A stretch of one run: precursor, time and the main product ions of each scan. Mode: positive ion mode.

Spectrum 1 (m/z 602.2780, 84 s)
86.0126|13
143.0468|15
143.0801|6
171.0445|53
191.0381|28
214.0916|13
242.0925|48
247.0895|7
262.0834|14
318.1156|30
319.1113|13
357.1268|19
358.1347|6
412.2074|6
417.1827|11
432.1645|100
433.1658|23
438.1322|6

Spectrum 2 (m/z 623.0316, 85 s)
289.9254|6
331.9392|8
351.9465|6
393.9596|18
395.9566|4
413.9672|11
415.9640|11
455.9802|14
457.9743|5
475.9868|19
477.9828|31
478.9834|4
540.0024|85
541.0037|8
558.0134|31
623.0314|100

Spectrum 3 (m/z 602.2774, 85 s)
86.0118|7
143.0453|15
143.0799|6
159.0442|5
171.0445|44
187.0427|5
191.0384|19
214.0916|7
242.0908|44
243.0945|6
247.0895|9
262.0844|17
318.1144|11
319.1104|12
357.1280|23
417.1786|9
432.1653|100
433.1662|21

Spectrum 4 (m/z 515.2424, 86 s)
70.0126|11
86.0472|15
102.0108|8
127.0471|25
143.0429|7
143.0837|10
155.0474|53
159.0435|11
171.0467|11
173.0231|16
187.0775|16
189.0575|11
198.0594|7
215.1141|100
216.1155|13
228.0720|7
244.1086|7
272.1414|42

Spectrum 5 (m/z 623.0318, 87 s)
289.9242|6
331.9381|9
351.9472|6
353.9425|4
393.9595|17
413.9674|12
415.9631|11
455.9792|16
457.9760|5
475.9872|20
477.9820|36
540.0029|90
541.0043|10
558.0143|33
623.0314|100

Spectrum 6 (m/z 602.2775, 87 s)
86.0121|7
143.0450|9
143.0803|8
171.0447|37
188.0730|5
191.0368|27
214.0916|7
242.0902|45
243.0956|5
262.0836|15
318.1141|9
319.1089|7
357.1273|19
384.2132|7
417.1793|7
432.1639|100
433.1674|15

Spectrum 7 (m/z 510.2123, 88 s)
70.0127|11
120.0394|7
127.0466|7
136.0372|6
143.0452|7
155.0490|6
156.0445|5
171.0431|7
187.0777|5
189.0586|13
304.1000|9
318.1140|7
332.1241|5
340.0958|5
381.1651|81
382.1641|11
464.2046|7
510.2122|100

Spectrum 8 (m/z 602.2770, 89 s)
86.0126|9
143.0444|9
143.0806|7
171.0443|47
172.0465|5
187.0429|5
191.0372|32
214.0948|7
242.0911|45
243.0976|6
262.0822|14
318.1157|6
319.1111|6
357.1282|21
412.2115|6
417.1761|6
432.1647|100
433.1682|26

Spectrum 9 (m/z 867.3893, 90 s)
171.0457|5
244.1060|8
318.1158|10
398.1941|6
414.1895|12
438.1931|14
454.1862|5
510.2102|6
511.2477|61
512.2518|11
567.2407|5
568.2673|7
624.2643|8
681.3244|100
682.3229|39
683.3335|11
849.3801|6
867.3905|71

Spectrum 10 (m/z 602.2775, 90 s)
86.0120|11
143.0439|13
143.0815|6
171.0445|52
187.0422|5
191.0378|32
214.0941|9
242.0909|55
243.0968|6
262.0829|18
318.1160|7
319.1111|10
357.1272|21
384.2119|5
412.2098|5
417.1860|7
432.1643|100
433.1683|18

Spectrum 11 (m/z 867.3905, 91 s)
171.0455|9
268.1071|7
318.1148|11
398.1929|4
414.1893|8
426.1864|4
438.1945|10
454.1834|5
455.1845|4
511.2444|56
512.2528|10
568.2704|6
606.2919|4
624.2676|6
681.3219|100
682.3256|34
683.3295|10
867.3906|71

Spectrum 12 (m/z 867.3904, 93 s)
171.0456|10
244.1082|6
284.1067|5
339.1545|6
398.1908|8
414.1902|12
438.1920|9
454.1933|14
511.2453|66
512.2454|14
513.2545|5
568.2656|7
606.2869|8
624.2612|10
681.3203|100
682.3281|45
683.3295|11
867.3898|64

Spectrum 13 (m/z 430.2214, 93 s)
83.9959|4
86.0118|38
86.0495|8
116.0287|4
129.0648|4
143.0453|31
143.0795|12
144.0465|5
147.0403|12
159.0412|12
171.0441|39
189.0543|9
260.1034|100
261.1081|8
268.1096|6
302.1631|5

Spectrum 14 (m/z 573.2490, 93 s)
127.0105|11
127.0476|19
155.0475|23
159.0455|6
169.1016|10
173.0249|18
189.0559|7
215.1134|100
216.1164|16
266.0933|8
272.1410|28
273.1426|8
302.0834|7
318.1133|21
337.1718|7
359.1070|8
555.2344|6
573.2457|7

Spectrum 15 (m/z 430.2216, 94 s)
70.0121|6
86.0120|52
86.0486|13
127.0467|7
129.0638|6
143.0446|36
143.0806|16
144.0844|6
145.0260|4
147.0429|13
149.0258|6
159.0470|5
171.0457|39
215.1129|5
242.0870|5
260.1027|100
261.1067|17
302.1531|4

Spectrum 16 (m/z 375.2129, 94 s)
70.0117|4
72.0284|12
86.0488|22
143.0811|100
144.0866|6
171.0811|16
205.0898|9
274.9557|5
292.9678|5

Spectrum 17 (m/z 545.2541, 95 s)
86.0122|18
86.0494|10
143.0448|18
148.0236|5
155.0449|7
171.0443|39
189.0569|8
205.0530|13
242.0876|6
244.0739|6
286.0915|6
318.1146|100
319.1155|13
375.1378|6
432.1656|5

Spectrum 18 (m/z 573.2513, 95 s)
70.0140|17
127.0097|8
127.0479|23
145.0242|10
155.0467|44
169.1018|8
171.0452|13
173.0249|22
187.0455|8
189.0566|8
215.1136|100
216.1170|13
272.1395|29
284.0697|9
302.0793|8
318.1134|40
385.1956|12
413.1562|8

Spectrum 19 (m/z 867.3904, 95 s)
171.0466|8
244.1066|8
268.1053|6
318.1150|7
398.1980|6
414.1943|12
438.1862|10
454.1874|17
511.2475|61
512.2513|22
568.2678|7
606.2820|5
624.2654|9
681.3241|100
682.3234|40
683.3263|11
684.3251|5
867.3903|69

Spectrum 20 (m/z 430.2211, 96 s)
83.9947|5
86.0121|36
86.0486|15
129.0633|5
143.0455|39
143.0805|19
147.0431|11
159.0462|7
171.0453|39
171.0810|5
189.0559|4
260.1041|100
261.1071|8

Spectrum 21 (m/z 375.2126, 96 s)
70.0131|5
72.0281|21
86.0481|29
98.9302|6
116.9452|6
143.0814|100
149.0236|8
171.0812|30
185.1365|4
187.0779|6
205.0902|17
229.1303|6
252.9485|6
290.0764|5
292.9676|16

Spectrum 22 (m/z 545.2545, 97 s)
86.0117|24
86.0497|7
143.0452|20
148.0235|7
155.0470|7
171.0445|40
173.0604|4
189.0565|9
205.0545|10
300.1020|6
318.1136|100
319.1141|14
417.1905|4

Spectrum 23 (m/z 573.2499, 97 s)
70.0125|7
86.0466|7
102.0106|9
127.0093|8
127.0467|19
143.0458|8
145.0257|10
155.0487|32
169.1015|12
171.0456|17
173.0234|12
187.0414|7
215.1132|100
216.1169|13
272.1424|41
284.0704|8
302.0766|8
318.1131|44

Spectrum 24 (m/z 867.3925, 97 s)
171.0467|6
244.1065|7
268.1090|7
284.1064|7
357.1295|5
381.1675|5
415.1884|5
438.1826|9
454.1845|6
511.2483|58
512.2528|13
568.2665|7
606.3004|5
624.2567|9
681.3215|100
682.3254|38
683.3306|9
867.3908|69

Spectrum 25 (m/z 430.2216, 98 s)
86.0124|32
86.0493|11
143.0448|27
143.0813|21
147.0406|12
171.0444|35
172.0489|5
260.1035|100
261.1073|14

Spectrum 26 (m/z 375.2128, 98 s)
70.0135|5
72.0291|17
75.0054|5
84.0326|7
86.0481|29
98.9304|6
104.9888|8
129.0642|9
136.0388|5
143.0828|100
149.0267|6
155.0454|6
158.0528|5
171.0840|16
205.0922|13
240.1133|6
256.9397|6
292.9691|12

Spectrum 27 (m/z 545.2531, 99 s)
86.0119|29
86.0488|16
127.0456|7
143.0455|23
143.0822|6
155.0464|7
171.0451|41
187.0767|8
189.0595|9
205.0563|19
286.0868|5
300.1030|7
318.1145|100
319.1178|19
337.0923|6
375.1400|7
417.1904|6
545.2503|5

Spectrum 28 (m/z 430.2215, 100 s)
86.0118|47
86.0481|10
143.0456|33
143.0811|19
147.0407|13
171.0450|47
260.1034|100
261.1069|14

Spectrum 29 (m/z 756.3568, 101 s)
187.0795|45
226.0944|16
244.1079|39
283.1198|19
318.1187|15
327.1553|21
412.2094|86
413.2168|23
423.1830|12
469.2348|42
470.2329|13
513.2268|36
552.2415|20
570.2516|57
571.2490|22
622.0262|12
738.3423|14
756.3563|100

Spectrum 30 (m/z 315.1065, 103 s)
98.9279|9
104.9894|47
116.0281|6
116.9453|13
149.0244|100
150.0266|13
152.9717|4
194.9727|6
274.9555|5
292.9662|6

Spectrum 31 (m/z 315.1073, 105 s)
98.9302|16
104.9894|46
116.9435|8
134.9586|5
149.0249|100
150.0282|9
152.9748|4
173.0991|4
194.9720|6
212.9845|5
292.9673|6

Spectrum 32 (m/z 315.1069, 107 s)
70.0130|7
86.0486|7
98.9300|8
104.9889|31
116.9452|6
149.0239|100
150.0291|14
173.0978|8
194.9715|5
292.9670|9

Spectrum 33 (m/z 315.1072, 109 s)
86.0489|6
98.9310|14
104.9902|40
116.0296|6
116.9430|7
149.0243|100
150.0271|10
173.0984|20
176.9581|5
194.9725|8
212.9868|4
256.9455|5
273.0834|4
292.9664|13

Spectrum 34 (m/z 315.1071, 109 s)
86.0117|5
86.0494|7
98.9296|6
104.9901|58
116.0272|6
116.9452|7
120.0400|14
129.0614|5
134.9606|5
149.0252|100
150.0283|9
173.1010|13
176.9585|6
194.9725|10
252.9494|4
292.9689|8

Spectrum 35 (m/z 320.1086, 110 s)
130.0255|32
143.0079|11
144.0452|8
146.0241|25
158.0513|7
159.0585|21
160.0605|6
169.0448|6
170.0286|11
188.0412|100
189.0466|10
203.0559|6
205.0730|10
215.0554|5
243.0545|10
247.0884|6
256.0941|17
274.1012|11

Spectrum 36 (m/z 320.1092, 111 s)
98.9290|5
120.0410|7
130.0259|16
132.0405|5
143.0095|7
146.0232|24
159.0596|13
169.0462|5
170.0269|8
188.0413|100
189.0439|13
205.0728|12
225.0410|7
234.0443|5
239.0580|5
243.0556|8
256.0916|16
274.0980|8

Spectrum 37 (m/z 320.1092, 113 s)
120.0413|9
130.0271|13
132.0416|13
143.0079|9
144.0436|6
146.0253|13
159.0581|18
188.0420|100
189.0435|13
205.0707|12
216.0256|4
243.0569|9
247.0892|5
256.0919|11
257.0769|4
274.0982|5

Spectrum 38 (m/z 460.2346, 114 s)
86.0124|43
86.0492|9
143.0447|33
143.0819|27
159.0435|25
171.0456|55
172.0468|10
173.0601|11
177.0542|10
187.0777|11
187.1145|20
189.0560|9
201.0953|15
229.1317|18
245.0915|90
272.1040|48
290.1175|100
291.1208|14

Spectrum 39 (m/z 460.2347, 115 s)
70.0131|15
86.0117|26
86.0485|22
143.0452|49
143.0815|30
159.0426|24
171.0452|57
173.0603|11
177.0554|15
187.1151|19
189.0573|9
201.0991|14
229.1315|11
230.0531|8
245.0925|60
272.1049|38
290.1185|100
291.1204|29

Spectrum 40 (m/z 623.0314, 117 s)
289.9254|5
331.9390|7
351.9458|7
353.9411|4
393.9603|14
413.9678|10
415.9632|12
455.9799|13
457.9779|5
475.9872|17
477.9829|32
540.0027|82
541.0070|8
558.0132|29
623.0317|100

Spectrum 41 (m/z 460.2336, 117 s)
70.0116|10
86.0134|24
86.0487|15
120.0251|14
143.0445|36
143.0811|23
159.0420|22
171.0442|51
172.0460|11
173.0574|10
177.0561|14
187.1136|24
201.0945|18
245.0914|60
272.1046|50
273.1054|8
290.1170|100
291.1194|16

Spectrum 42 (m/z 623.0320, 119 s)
287.9280|4
289.9250|4
290.9084|4
331.9388|8
351.9467|6
393.9602|16
413.9673|11
415.9626|12
455.9808|14
457.9761|4
475.9880|18
477.9825|30
540.0029|84
541.0050|9
558.0140|28
623.0317|100

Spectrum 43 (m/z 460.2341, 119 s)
70.0131|12
72.0287|8
86.0113|33
86.0479|9
143.0453|35
143.0812|35
159.0436|24
171.0442|48
173.0609|18
177.0522|7
187.1157|23
245.0899|55
270.1236|7
271.1282|8
272.1046|29
273.1090|8
290.1160|100
291.1225|8

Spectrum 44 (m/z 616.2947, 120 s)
86.0481|20
143.0451|21
171.0446|75
171.0813|15
203.1115|16
246.0822|19
256.1449|42
257.1018|17
284.1411|51
318.1151|43
373.1967|100
374.1970|22
414.1478|19
475.9848|16
477.9790|16
527.2448|20
540.0016|37
558.0139|28

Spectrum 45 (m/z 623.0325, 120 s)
289.9246|5
291.9199|4
331.9405|9
351.9468|7
353.9416|4
393.9599|15
413.9685|13
415.9624|13
455.9805|16
457.9758|4
475.9854|19
477.9831|31
540.0027|88
541.0056|10
558.0144|32
623.0322|100

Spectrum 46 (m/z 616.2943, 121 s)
143.0452|13
171.0446|81
173.0242|11
203.1117|13
246.0863|19
256.1460|19
257.1020|17
284.1434|36
318.1154|21
342.1992|14
373.1974|100
374.2010|12
414.1507|15
477.9853|19
499.2448|16
527.2411|15
540.0028|39
558.0132|16

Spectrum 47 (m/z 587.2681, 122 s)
127.0474|36
155.0470|42
169.0650|17
171.0445|41
171.0825|17
189.0575|33
199.0818|27
227.0784|36
244.1064|23
266.0940|44
284.1054|47
286.1227|100
287.1229|23
343.1472|36
367.1483|19
401.1916|38
418.1858|34
558.0145|23

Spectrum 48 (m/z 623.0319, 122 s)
289.9253|5
331.9389|8
351.9474|6
353.9434|4
393.9606|17
413.9672|11
415.9628|11
455.9800|14
457.9774|5
475.9883|18
477.9828|31
540.0025|78
541.0056|8
558.0134|28
623.0317|100

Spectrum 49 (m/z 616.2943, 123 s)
86.0484|9
143.0453|17
171.0455|65
171.0830|10
203.1111|14
244.0706|9
246.0868|29
256.1443|28
257.1038|10
284.1426|56
318.1154|19
373.1975|100
374.2028|20
414.1537|16
499.2453|12
527.2449|14
540.0046|18
558.0153|11

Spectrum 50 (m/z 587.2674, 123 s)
70.0134|21
127.0469|33
143.0826|25
155.0469|57
187.0410|16
189.0590|30
199.0799|15
226.0943|14
227.0767|32
266.0922|23
284.1044|27
286.1216|100
287.1263|15
343.1484|16
383.1861|16
401.1931|28
418.1883|18
587.2696|14

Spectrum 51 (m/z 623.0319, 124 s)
289.9265|7
291.9214|4
331.9383|10
351.9467|8
353.9434|5
393.9611|16
413.9668|13
415.9634|12
455.9808|16
457.9762|6
475.9879|18
477.9819|37
478.9810|4
540.0025|89
541.0028|10
558.0149|33
623.0321|100

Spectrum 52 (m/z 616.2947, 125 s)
86.0112|12
143.0457|16
171.0442|74
173.0254|17
203.1102|12
246.0868|30
256.1458|22
257.1026|17
284.1420|46
318.1147|24
342.1998|10
373.1978|100
374.2002|21
414.1550|22
499.2428|12
527.2414|16
540.0026|26
558.0134|10

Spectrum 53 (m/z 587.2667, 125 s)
70.0117|24
127.0473|32
143.0817|23
155.0482|56
187.0773|14
189.0582|61
199.0812|15
226.0963|23
227.0799|38
266.0911|24
284.1060|36
286.1212|100
287.1242|21
343.1480|20
401.1934|28
418.1846|14
558.0165|21
587.2690|25

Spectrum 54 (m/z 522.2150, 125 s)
86.0123|33
120.0402|19
143.0447|22
159.0433|5
171.0436|49
172.0491|5
173.0263|5
177.0711|16
187.0449|5
189.0594|10
205.0567|19
229.0926|4
300.0991|6
318.1152|100
319.1155|19
420.1357|5
520.2112|5

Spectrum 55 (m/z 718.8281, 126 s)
169.0655|23
244.1071|70
414.1885|72
415.1904|20
448.1931|18
511.2466|62
512.2448|23
533.2300|24
533.7339|15
617.2797|19
628.2669|28
629.2725|16
654.7956|100
655.3014|65
655.7980|24
681.3220|68
682.3254|20
718.8233|65

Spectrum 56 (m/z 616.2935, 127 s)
86.0115|14
143.0466|12
171.0448|67
173.0240|12
203.1130|12
244.0720|12
246.0855|28
256.1446|24
257.1054|18
284.1420|42
318.1139|37
342.1999|14
373.1978|100
374.1985|18
414.1541|11
499.2461|12
527.2408|15
540.0051|16

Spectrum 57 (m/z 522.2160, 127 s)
86.0122|27
120.0412|16
143.0463|17
148.0254|6
171.0450|36
177.0708|16
189.0589|6
205.0559|28
206.0531|4
300.0997|5
318.1138|100
319.1166|16
420.1448|5
519.2113|9

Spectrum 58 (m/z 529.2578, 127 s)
70.0139|15
86.0127|19
127.0472|60
141.0660|16
143.0464|16
155.0478|100
169.0653|30
171.0440|30
181.0671|21
198.0955|21
201.0963|78
226.0943|47
229.0957|16
244.1066|94
245.1096|18
301.1331|74
302.1373|14
361.6923|15

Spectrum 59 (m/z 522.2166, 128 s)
86.0122|32
120.0404|19
130.0131|5
143.0455|30
148.0242|10
171.0444|41
172.0460|5
177.0710|15
178.0765|4
187.0406|5
189.0602|5
205.0561|26
300.1020|6
318.1141|100
319.1178|21
420.1376|5
519.2159|6

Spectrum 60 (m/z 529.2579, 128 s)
70.0124|18
86.0126|23
127.0477|65
141.0655|27
143.0457|22
155.0471|100
169.0654|24
171.0447|29
173.0630|15
189.0564|16
201.0963|61
226.0952|52
229.0955|27
244.1069|96
286.1221|16
301.1344|69
302.1371|21
446.7279|20

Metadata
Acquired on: impact HD
Sample: run type: medium control; extract: water; medium: DSMZ medium 514; setting: growth temperature 28 C
Study: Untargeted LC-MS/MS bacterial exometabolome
